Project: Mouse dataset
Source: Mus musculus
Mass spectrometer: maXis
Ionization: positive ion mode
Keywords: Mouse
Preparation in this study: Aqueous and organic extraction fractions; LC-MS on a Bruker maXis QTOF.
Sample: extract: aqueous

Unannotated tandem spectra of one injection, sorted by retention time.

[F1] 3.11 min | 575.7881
{"mz": [110.0711,119.0793,120.0784,129.1026,185.1658,199.1797,227.1749,230.1114,288.0830,294.1765], "int": [35,26,43,44,31,100,25,33,30,39]}

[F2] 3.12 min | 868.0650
{"mz": [129.1013,185.0923,189.1242,213.0860,243.1077,283.1765,326.1712,454.2239,843.4146,868.0585], "int": [38,89,35,100,30,30,58,33,77,73]}

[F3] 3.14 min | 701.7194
{"mz": [130.0507,141.1023,169.0968,195.0761,213.0860,240.1335,241.0804,342.1290,360.1377,413.1647], "int": [20,26,86,17,24,100,30,94,22,41]}

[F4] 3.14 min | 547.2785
{"mz": [129.1012,132.0775,136.0736,157.0969,157.1323,185.1272,186.0896,227.0989,258.1459,276.1529], "int": [88,41,80,39,100,94,33,35,45,32]}

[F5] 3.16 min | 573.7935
{"mz": [104.0519,129.1022,146.0629,147.1122,226.1190,244.0948,244.1290,257.1599,258.1452,573.7933], "int": [27,100,48,47,39,39,46,37,45,56]}

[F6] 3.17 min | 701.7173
{"mz": [129.1038,141.1032,169.0969,213.0856,240.1355,241.0816,311.1668,342.1293,360.1396,413.1640], "int": [49,44,67,64,100,39,52,95,49,71]}

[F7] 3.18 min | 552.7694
{"mz": [110.0706,129.1033,136.0748,155.0822,175.1188,215.1360,361.2171,422.7020,431.7063,476.2436], "int": [76,71,47,54,75,100,55,53,90,53]}

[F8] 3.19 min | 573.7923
{"mz": [129.1011,174.0591,187.1078,216.0978,226.1214,227.1131,244.1295,251.1524,257.1570,258.1415], "int": [100,43,46,41,40,40,51,42,45,45]}

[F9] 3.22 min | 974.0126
{"mz": [169.0975,240.1341,342.1300,360.1377,413.1677,431.1751,479.2668,670.3010,758.4295,974.0153], "int": [33,67,94,44,100,63,26,33,30,76]}

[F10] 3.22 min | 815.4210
{"mz": [258.1060,286.1401,342.1288,357.1734,371.1929,442.2284,470.2608,541.2984,726.3777,815.4219], "int": [55,80,46,54,63,48,51,67,60,100]}

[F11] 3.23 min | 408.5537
{"mz": [110.0711,120.0793,129.1011,130.0843,136.0758,147.1126,212.1003,237.1237,240.1354,260.1917], "int": [33,41,100,34,85,51,36,36,37,35]}

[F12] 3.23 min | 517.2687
{"mz": [110.0705,120.0796,129.1023,136.0739,147.0737,173.1261,187.1425,191.1160,201.1205,219.1086], "int": [45,100,67,45,43,27,36,41,22,23]}

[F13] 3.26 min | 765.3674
{"mz": [110.0704,175.1193,252.1098,337.1978,365.1931,651.8051,652.3011,708.8315,745.3837,765.3696], "int": [26,20,11,31,19,11,14,12,13,100]}

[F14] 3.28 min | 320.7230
{"mz": [129.1012,130.0859,143.1170,147.1122,171.1137,185.1653,199.1802,226.1553,244.1647,245.1683], "int": [30,33,56,45,10,16,18,25,100,17]}

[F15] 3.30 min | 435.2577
{"mz": [129.1022,147.1126,185.1644,199.1073,204.1337,227.1025,301.1496,318.1761,329.1807,431.2595], "int": [44,27,98,93,63,100,30,50,32,29]}

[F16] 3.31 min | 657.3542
{"mz": [120.0803,129.1011,213.0863,215.1391,229.1186,232.1423,285.1559,302.1501,588.2722,654.8241], "int": [51,100,45,49,42,44,45,54,38,42]}

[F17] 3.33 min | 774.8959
{"mz": [169.0967,240.1347,342.1288,360.1368,408.2235,413.1636,431.1739,472.2776,559.8148,560.3106], "int": [28,40,100,37,30,68,25,27,23,21]}

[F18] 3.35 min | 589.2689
{"mz": [120.0822,129.1003,147.1121,157.1336,158.1370,185.1278,185.1622,186.1711,272.1709,298.1167], "int": [7,14,6,100,13,53,18,8,7,6]}

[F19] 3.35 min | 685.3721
{"mz": [101.0700,102.0534,129.0643,169.0952,195.0777,200.1009,209.1036,243.1095,425.1843,622.0273], "int": [42,38,34,35,35,100,35,56,38,51]}

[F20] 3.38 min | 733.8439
{"mz": [147.1141,227.0649,227.1019,245.0747,288.1175,316.1133,317.1151,349.2066,387.1498,486.2185], "int": [13,23,20,29,21,100,14,17,71,13]}

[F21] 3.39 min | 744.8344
{"mz": [129.0992,147.1130,203.1038,227.0663,248.1588,314.1631,316.1145,371.1894,387.1487,744.8383], "int": [17,24,19,22,18,17,19,19,18,100]}

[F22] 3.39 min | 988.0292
{"mz": [240.1337,342.1298,360.1408,413.1664,431.1787,528.2324,599.2680,772.4414,773.4511,988.0305], "int": [50,50,33,100,51,20,26,25,28,86]}

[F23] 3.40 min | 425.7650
{"mz": [110.0708,129.1026,175.1184,178.1341,214.1548,215.1385,223.1558,242.1490,251.1494,271.1757], "int": [100,15,33,25,16,28,36,33,16,13]}

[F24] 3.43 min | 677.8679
{"mz": [129.1023,147.1137,157.1337,185.1275,186.0862,237.1242,259.1765,260.1945,300.1331,313.1490], "int": [29,26,100,77,78,37,34,32,24,33]}

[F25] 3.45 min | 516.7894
{"mz": [110.0712,120.0800,129.1004,136.0742,173.1265,175.1149,183.1486,185.0941,215.1361,372.7036], "int": [45,64,100,39,47,39,48,47,40,43]}

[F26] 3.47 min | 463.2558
{"mz": [120.0815,129.1009,143.1174,158.0935,169.1338,173.1278,175.1177,201.1215,217.1372,230.0778], "int": [82,97,71,62,100,68,80,61,86,70]}

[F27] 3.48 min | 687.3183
{"mz": [102.0551,148.0603,157.1323,261.1439,365.1958,493.2549,521.7318,522.2292,557.7524,622.2921], "int": [57,50,50,100,40,56,60,44,60,49]}

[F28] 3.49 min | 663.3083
{"mz": [129.1020,145.0588,175.1174,187.1070,201.1211,231.0625,285.1234,344.1404,622.0266,628.3318], "int": [28,27,52,73,27,30,39,47,84,100]}

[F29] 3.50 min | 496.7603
{"mz": [110.0690,120.0805,129.1006,143.1172,158.0903,183.1127,212.1058,215.1376,326.1295,432.2538], "int": [53,100,85,67,54,54,67,63,52,82]}

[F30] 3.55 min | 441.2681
{"mz": [120.0791,129.1019,136.0757,147.1107,197.1305,215.1379,229.1546,250.1152,344.1858,386.1775], "int": [59,82,52,31,29,35,100,37,31,30]}

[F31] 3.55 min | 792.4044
{"mz": [173.1246,183.1504,186.1243,211.1420,214.1172,302.1533,384.2275,487.2686,578.2776,792.4066], "int": [24,25,28,19,23,23,22,26,60,100]}

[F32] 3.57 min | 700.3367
{"mz": [155.0807,159.1120,187.1077,245.0793,316.1483,359.2017,360.2052,431.1782,517.2629,630.3223], "int": [21,99,60,26,23,100,22,24,23,25]}

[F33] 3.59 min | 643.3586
{"mz": [129.1022,185.1282,199.1800,218.1492,227.1754,256.1649,298.2108,299.2162,369.2462,402.2363], "int": [19,30,98,37,100,37,52,17,33,60]}

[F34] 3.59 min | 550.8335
{"mz": [110.0706,129.1013,130.0869,159.0899,173.0934,201.1235,212.1038,227.1716,239.1530,286.1800], "int": [63,100,48,54,46,51,61,67,46,50]}

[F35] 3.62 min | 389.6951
{"mz": [103.0534,110.0705,120.0802,129.1017,147.1112,166.0614,207.1246,235.1185,257.1393,285.1358], "int": [26,61,100,17,12,16,13,18,12,11]}

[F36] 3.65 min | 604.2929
{"mz": [157.1334,185.1288,185.1650,186.1315,201.1221,213.1593,239.1724,250.1221,284.1946,438.1794], "int": [96,100,31,20,18,17,16,26,39,19]}

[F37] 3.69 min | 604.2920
{"mz": [110.0716,129.1007,157.1330,173.0898,173.1281,175.1179,185.1289,185.1658,201.1194,215.1396], "int": [37,47,90,34,32,36,100,46,49,48]}

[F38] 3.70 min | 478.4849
{"mz": [102.0539,120.0797,129.1022,209.0907,213.0870,215.1377,226.1186,234.1441,240.1357,244.1296], "int": [11,12,100,15,17,25,29,15,12,18]}

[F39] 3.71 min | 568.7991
{"mz": [110.0702,120.0813,121.0825,129.1012,136.0748,142.1212,187.1441,197.1280,215.1387,448.2069], "int": [75,45,40,86,45,36,100,44,95,42]}

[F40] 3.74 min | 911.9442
{"mz": [227.0662,245.0757,288.1162,316.1137,317.1131,387.1495,388.1599,486.2153,705.4041,911.9448], "int": [26,25,30,100,22,85,15,15,12,65]}

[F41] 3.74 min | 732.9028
{"mz": [129.1006,130.0837,171.1129,187.1069,201.1225,215.1391,244.1645,310.2088,616.8433,732.9053], "int": [42,39,46,45,48,89,44,37,39,100]}

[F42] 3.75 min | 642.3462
{"mz": [110.0698,129.1021,141.1021,197.0918,199.1830,353.1478,371.1578,470.2211,570.2918,642.3465], "int": [61,51,43,100,44,55,64,38,34,38]}

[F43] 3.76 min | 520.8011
{"mz": [127.0859,129.1013,136.0751,155.0805,197.1279,217.0825,235.1447,243.1311,248.1625,413.2001], "int": [86,32,59,100,33,26,40,32,25,35]}

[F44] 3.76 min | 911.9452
{"mz": [215.1406,229.1516,288.1156,316.1151,317.1169,387.1535,388.1456,797.8500,909.3856,911.9504], "int": [26,30,27,98,35,68,26,31,25,100]}

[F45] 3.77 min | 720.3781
{"mz": [129.1000,169.0970,226.1172,238.1182,256.1343,297.1565,317.1882,325.1891,396.2246,421.2079], "int": [57,59,100,51,62,63,78,47,60,66]}

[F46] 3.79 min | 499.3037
{"mz": [110.0715,120.0795,129.1021,136.0751,169.1333,197.1268,197.1652,255.1092,272.1620,273.1604], "int": [21,20,52,35,100,50,27,24,48,22]}

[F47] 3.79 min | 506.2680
{"mz": [110.0707,120.0797,129.1013,136.0753,157.1317,159.0904,169.0941,201.1251,212.1024,227.1665], "int": [22,29,32,100,19,27,23,17,24,18]}

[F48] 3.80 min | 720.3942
{"mz": [101.0704,141.1015,169.0960,175.1182,226.1191,297.1574,325.1840,368.2283,396.2240,720.3928], "int": [39,44,50,26,100,63,29,26,42,85]}

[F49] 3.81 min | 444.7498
{"mz": [110.0701,115.0849,120.0798,129.1014,143.0819,159.0907,196.1468,204.1336,226.1162,390.2117], "int": [23,17,14,31,15,100,16,34,20,27]}

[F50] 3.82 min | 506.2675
{"mz": [110.0713,120.0799,129.1010,136.0743,157.1346,169.0980,183.1109,215.1402,244.1665,294.1781], "int": [50,66,80,100,25,36,27,29,30,31]}

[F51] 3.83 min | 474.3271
{"mz": [110.0707,120.0796,129.1025,147.1143,157.1290,169.0939,199.1781,204.1369,215.1397,251.1467], "int": [85,98,100,42,45,51,53,55,64,42]}

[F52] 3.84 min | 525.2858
{"mz": [110.0701,129.1016,130.0880,155.0813,172.1088,173.1279,201.1227,204.1327,283.1397,332.2271], "int": [40,100,32,53,46,45,36,31,29,36]}

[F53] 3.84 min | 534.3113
{"mz": [120.0780,129.1002,136.0741,159.1119,171.1115,187.1081,212.1037,256.1801,454.2798,468.2954], "int": [40,100,54,62,65,50,79,54,62,35]}

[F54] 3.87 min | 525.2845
{"mz": [110.0719,120.0825,129.1025,136.0760,141.1024,155.0807,173.1292,183.1103,187.1425,200.1377], "int": [56,68,100,53,56,58,55,71,55,95]}

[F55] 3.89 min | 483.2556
{"mz": [110.0702,120.0807,129.1013,136.0753,141.0995,147.0775,159.0931,173.1281,187.1098,201.1243], "int": [72,99,100,46,46,48,47,46,54,56]}

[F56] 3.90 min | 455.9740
{"mz": [110.0707,120.0800,129.1018,136.0751,147.1101,166.0604,235.1179,237.1220,257.1403,285.1345], "int": [100,61,23,86,26,35,47,65,26,24]}

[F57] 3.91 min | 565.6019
{"mz": [120.0793,129.1023,213.0875,215.1388,226.1182,240.1342,244.1287,262.1400,344.1268,409.2083], "int": [15,100,27,14,30,22,19,22,15,19]}

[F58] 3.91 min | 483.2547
{"mz": [110.0704,120.0799,129.1011,136.0748,183.1516,199.1061,201.1226,215.1441,292.2039,328.1933], "int": [80,70,88,66,46,45,100,47,92,52]}

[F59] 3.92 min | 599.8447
{"mz": [120.0794,141.1018,169.0969,201.1224,203.1383,282.1806,326.1722,371.2276,397.2076,441.2700], "int": [35,34,100,25,33,29,23,74,38,22]}

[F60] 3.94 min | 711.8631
{"mz": [110.0715,185.1638,201.1207,213.1599,229.1540,230.1566,239.1164,328.1883,353.1582,452.2265], "int": [9,50,7,24,100,21,6,12,7,9]}

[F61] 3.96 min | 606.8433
{"mz": [110.0701,120.0793,127.0855,129.1021,145.0980,155.0809,197.1291,237.1256,248.1582,492.2929], "int": [69,50,51,52,46,100,61,58,56,55]}

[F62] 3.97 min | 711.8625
{"mz": [129.1022,185.1641,186.1691,213.1580,215.1402,226.1176,229.1547,328.1868,353.1534,452.2352], "int": [18,60,17,35,20,22,100,27,21,18]}

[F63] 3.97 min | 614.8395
{"mz": [129.1014,169.1308,173.1266,186.1225,197.1278,199.1800,233.1488,330.1725,433.2255,471.2540], "int": [76,66,65,59,64,56,80,60,67,100]}

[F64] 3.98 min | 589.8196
{"mz": [102.0527,104.0517,110.0715,120.0792,129.1016,136.0751,173.1287,175.1194,187.1422,584.3442], "int": [33,30,33,43,100,40,33,31,65,32]}

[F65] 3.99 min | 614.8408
{"mz": [102.0531,120.0780,129.1019,136.0774,169.0958,169.1330,199.1827,284.1239,381.2138,499.2675], "int": [44,68,48,52,49,48,100,43,45,47]}

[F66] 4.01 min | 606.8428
{"mz": [102.0547,110.0718,120.0790,129.1030,155.0809,159.0896,217.0817,228.1365,233.1488,425.2261], "int": [68,78,69,70,100,65,85,69,89,79]}

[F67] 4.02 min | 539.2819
{"mz": [110.0701,120.0800,129.1016,173.1288,187.1437,197.1282,201.1212,215.1394,242.1503,243.1343], "int": [48,62,100,45,38,52,46,47,33,52]}

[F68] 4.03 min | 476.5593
{"mz": [110.0711,120.0792,129.1031,136.0733,167.0890,171.1155,183.1158,213.0857,235.1170,362.1696], "int": [100,77,63,26,24,27,35,33,24,30]}

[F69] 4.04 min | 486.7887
{"mz": [129.1021,140.0698,147.1132,157.1330,185.0948,185.1277,187.1061,201.0878,246.1799,314.1711], "int": [88,100,83,53,57,64,69,65,56,76]}

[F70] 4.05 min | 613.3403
{"mz": [129.1013,136.0745,189.1228,200.1389,212.1028,213.0880,371.2285,440.2245,470.2947,585.3236], "int": [87,33,43,70,100,37,39,33,47,79]}

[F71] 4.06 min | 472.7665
{"mz": [110.0713,120.0799,129.1023,158.0921,175.1202,197.1300,201.1226,242.1468,243.1390,428.2575], "int": [58,100,41,42,57,41,37,33,36,68]}

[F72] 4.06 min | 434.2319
{"mz": [110.0700,129.1021,136.0754,175.1186,185.0562,217.0798,226.1188,232.1404,245.0795,345.2232], "int": [53,73,60,87,46,60,50,87,51,100]}

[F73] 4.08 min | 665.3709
{"mz": [110.0703,129.1015,136.0737,201.1236,229.1188,258.1458,286.1237,357.1999,385.1880,622.0232], "int": [13,39,21,30,23,20,14,14,20,100]}

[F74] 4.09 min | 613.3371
{"mz": [110.0720,120.0804,129.1032,136.0757,143.1197,212.1060,217.0843,242.1501,299.1727,371.2264], "int": [57,53,63,100,57,85,51,88,62,51]}

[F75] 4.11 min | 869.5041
{"mz": [272.1605,368.1938,467.2566,468.2553,481.2719,485.2704,570.3627,580.3436,598.3547,869.5040], "int": [51,41,38,27,40,35,53,62,87,100]}

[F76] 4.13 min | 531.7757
{"mz": [110.0702,120.0791,129.1010,130.0862,136.0765,147.1132,173.1282,201.1239,215.1391,343.1628], "int": [18,22,100,16,14,16,24,22,15,14]}

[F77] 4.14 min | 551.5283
{"mz": [104.0545,110.0702,120.0806,129.1017,159.0728,185.1626,199.1767,215.1392,229.1126,286.1373], "int": [41,61,100,69,38,37,36,35,44,35]}

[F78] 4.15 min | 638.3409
{"mz": [129.1039,147.1128,155.0826,172.1078,173.0884,173.1271,182.0919,183.0782,201.1219,260.1947], "int": [59,71,69,58,51,81,59,65,51,100]}

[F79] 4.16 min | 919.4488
{"mz": [175.1187,186.0871,186.1215,300.1285,361.1794,371.2006,399.1985,512.2828,628.3366,791.4006], "int": [22,33,19,100,23,46,72,17,62,18]}

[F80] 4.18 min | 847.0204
{"mz": [104.0514,129.1022,130.0654,147.1102,159.0914,233.0933,278.1533,498.2339,627.2701,745.3496], "int": [49,81,84,80,100,53,45,97,60,75]}

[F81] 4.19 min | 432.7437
{"mz": [110.0705,120.0801,129.1007,132.0799,147.1133,157.0581,159.0898,173.1286,244.1291,304.1700], "int": [32,46,100,34,33,31,41,38,40,34]}

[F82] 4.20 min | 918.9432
{"mz": [175.1178,186.0853,201.1244,214.1287,226.1172,300.1279,371.2025,399.1947,628.3436,918.9555], "int": [44,33,34,33,35,100,49,60,33,46]}

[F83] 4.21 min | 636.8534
{"mz": [120.0793,129.1019,173.1284,186.1215,201.1231,229.1194,358.1624,382.2072,400.2192,616.3592], "int": [19,36,100,33,71,35,25,20,14,15]}

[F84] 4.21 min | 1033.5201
{"mz": [397.2073,415.2174,435.1900,436.1950,486.2531,506.2258,528.3025,581.3258,599.3378,1033.5182], "int": [25,34,100,30,33,44,42,27,60,48]}

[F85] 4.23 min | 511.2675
{"mz": [120.0804,157.1330,175.1189,185.1281,201.1232,229.1175,259.1394,300.1538,344.1453,494.2706], "int": [34,100,27,38,58,39,24,32,22,56]}

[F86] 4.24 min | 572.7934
{"mz": [129.1012,181.0938,184.0711,199.1810,202.0841,215.1366,230.0755,243.1433,339.2066,356.2260], "int": [100,32,74,46,34,36,61,62,33,34]}

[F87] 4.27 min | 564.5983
{"mz": [110.0701,120.0789,129.1013,136.0755,185.1296,201.1246,215.1370,217.1360,235.1160,237.1225], "int": [68,71,41,82,61,56,37,49,55,100]}

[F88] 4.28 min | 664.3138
{"mz": [110.0714,129.1010,155.0818,159.0904,186.1249,390.1995,391.2078,416.1989,515.2659,622.0229], "int": [29,27,35,33,43,25,30,41,30,100]}

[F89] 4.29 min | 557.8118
{"mz": [110.0704,120.0807,129.1017,172.1139,199.1086,199.1808,215.1376,217.1366,227.1018,486.2935], "int": [35,56,53,84,34,40,42,100,49,41]}

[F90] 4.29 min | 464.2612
{"mz": [110.0703,120.0820,129.1024,136.0764,159.0924,173.1284,200.1403,201.0890,201.1069,360.1959], "int": [37,69,89,46,32,100,35,34,31,30]}

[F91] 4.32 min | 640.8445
{"mz": [120.0817,129.1022,185.1654,187.1064,207.1123,235.1086,244.1641,364.1458,596.3482,640.8464], "int": [73,57,44,39,100,87,76,47,37,38]}

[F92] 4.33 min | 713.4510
{"mz": [129.1019,136.0751,187.0717,199.1797,227.1746,228.1351,229.1198,253.1256,342.2049,713.4504], "int": [35,43,43,100,50,35,43,54,37,54]}

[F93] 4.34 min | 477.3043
{"mz": [129.1020,155.0809,199.1801,218.1491,227.1754,256.1277,284.1236,285.1252,369.2112,397.2079], "int": [15,61,100,23,47,17,92,16,16,24]}

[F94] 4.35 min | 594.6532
{"mz": [110.0702,129.1012,159.0917,166.0603,204.1341,209.1397,220.1075,237.1340,251.1501,390.2126], "int": [51,63,87,63,41,30,48,100,32,47]}

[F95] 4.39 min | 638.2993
{"mz": [120.0804,129.1020,130.0860,136.0753,147.1123,159.0913,240.1339,251.1218,258.1450,263.1023], "int": [100,25,9,9,10,36,12,8,13,13]}

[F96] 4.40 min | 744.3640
{"mz": [129.1021,186.1239,247.1102,260.0873,283.1763,284.1790,331.1239,402.1618,529.2767,530.2817], "int": [39,20,52,45,100,21,38,61,56,24]}

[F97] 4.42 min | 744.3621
{"mz": [129.1024,186.1226,247.1102,260.0890,283.1759,331.1225,402.1615,515.2405,529.2787,530.2782], "int": [45,20,47,47,100,28,65,22,82,26]}

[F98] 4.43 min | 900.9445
{"mz": [129.1045,198.0857,203.1027,229.1546,230.1612,242.1115,260.1212,318.1638,345.2145,373.2086], "int": [21,28,21,100,33,34,35,39,37,34]}

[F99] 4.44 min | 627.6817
{"mz": [136.0754,141.1011,171.1144,207.1124,212.1015,226.1169,235.1070,297.1910,325.1841,438.2793], "int": [56,39,41,69,68,62,51,54,100,65]}

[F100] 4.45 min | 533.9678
{"mz": [110.0715,129.1016,136.0751,157.1330,213.0868,244.1676,261.1539,292.1408,328.1120,372.1848], "int": [64,99,100,82,50,50,54,73,54,60]}

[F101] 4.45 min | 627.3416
{"mz": [101.0683,120.0828,197.1265,199.1081,207.1125,212.1025,226.1202,235.1104,325.1855,624.0342], "int": [53,49,54,55,49,68,71,51,100,91]}

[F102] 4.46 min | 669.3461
{"mz": [110.0737,129.1022,130.0630,159.0908,185.1650,187.1440,215.1381,216.1412,288.1343,622.0242], "int": [27,46,27,36,29,78,72,25,32,100]}

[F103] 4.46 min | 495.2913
{"mz": [112.0841,113.0738,120.0802,129.1024,136.0750,159.0928,185.0889,201.1227,228.1358,233.1606], "int": [27,23,100,47,24,26,23,27,32,37]}

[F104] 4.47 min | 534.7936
{"mz": [110.0706,129.1017,136.0769,157.1329,173.0912,187.1470,215.1383,245.1275,292.1418,405.2213], "int": [100,89,68,82,54,55,69,54,96,48]}

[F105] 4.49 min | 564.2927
{"mz": [110.0701,120.0805,129.1016,136.0752,173.1298,183.1476,201.1220,215.1418,243.1361,249.1224], "int": [85,95,100,50,48,46,92,64,35,49]}

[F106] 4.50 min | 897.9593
{"mz": [143.1185,185.0885,203.1023,229.1545,230.1551,242.1136,260.1226,345.2152,373.2074,472.2755], "int": [17,21,17,100,27,33,19,39,54,19]}

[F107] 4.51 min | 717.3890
{"mz": [101.0686,143.1160,169.1329,171.1105,185.0905,245.1271,272.1617,299.1721,419.2282,472.2731], "int": [27,36,54,32,42,32,100,84,34,31]}

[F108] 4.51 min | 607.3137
{"mz": [110.0713,120.0804,129.1012,136.0735,145.0971,173.1281,185.1649,201.1225,244.1293,252.1100], "int": [44,62,100,20,22,71,54,25,37,22]}

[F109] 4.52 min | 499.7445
{"mz": [110.0681,120.0798,129.1012,136.0743,147.1123,159.0866,187.1087,201.1230,278.1535,380.1449], "int": [22,23,19,41,42,20,32,100,29,29]}

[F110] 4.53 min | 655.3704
{"mz": [130.0491,147.0766,159.0885,200.1032,201.1219,212.1026,260.1587,325.1895,471.2540,627.3443], "int": [54,76,38,41,40,100,51,42,57,40]}

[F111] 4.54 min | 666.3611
{"mz": [120.0799,129.1012,147.0772,155.0816,173.1272,187.1421,201.1222,296.1971,622.0284,623.0327], "int": [31,60,47,36,33,29,72,45,100,30]}

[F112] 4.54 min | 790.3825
{"mz": [129.1033,136.0747,137.0751,173.1283,207.1102,235.1090,272.1591,350.1295,772.4009,790.3933], "int": [63,74,49,61,53,100,51,59,50,51]}

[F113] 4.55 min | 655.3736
{"mz": [120.0800,129.1019,130.0505,147.0769,200.1371,201.1241,212.1022,296.1943,325.1850,471.2551], "int": [60,51,54,100,37,59,73,42,58,53]}

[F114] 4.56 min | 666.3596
{"mz": [120.0805,129.1017,159.0918,173.1281,175.1211,201.1232,215.1395,217.1362,227.1038,622.0286], "int": [52,45,30,40,31,41,27,24,25,100]}

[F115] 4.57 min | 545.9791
{"mz": [110.0734,120.0807,129.1006,136.0754,143.1158,169.1313,201.1235,216.0963,229.1579,244.1651], "int": [56,67,100,59,54,38,97,41,44,57]}

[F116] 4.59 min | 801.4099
{"mz": [129.1022,143.1180,147.1127,171.1127,173.1275,243.1336,284.1963,328.1830,799.3536,799.4442], "int": [35,33,31,48,40,39,100,40,73,33]}

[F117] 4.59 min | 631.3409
{"mz": [110.0727,120.0838,129.1018,136.0742,141.0683,147.1121,157.1327,185.1300,201.1242,229.1187], "int": [31,32,59,35,36,48,100,63,42,40]}

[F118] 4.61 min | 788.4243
{"mz": [129.1019,197.1273,214.1533,242.1500,259.1718,272.1562,370.2071,419.2269,517.2745,788.4241], "int": [75,55,44,62,56,64,100,78,97,56]}
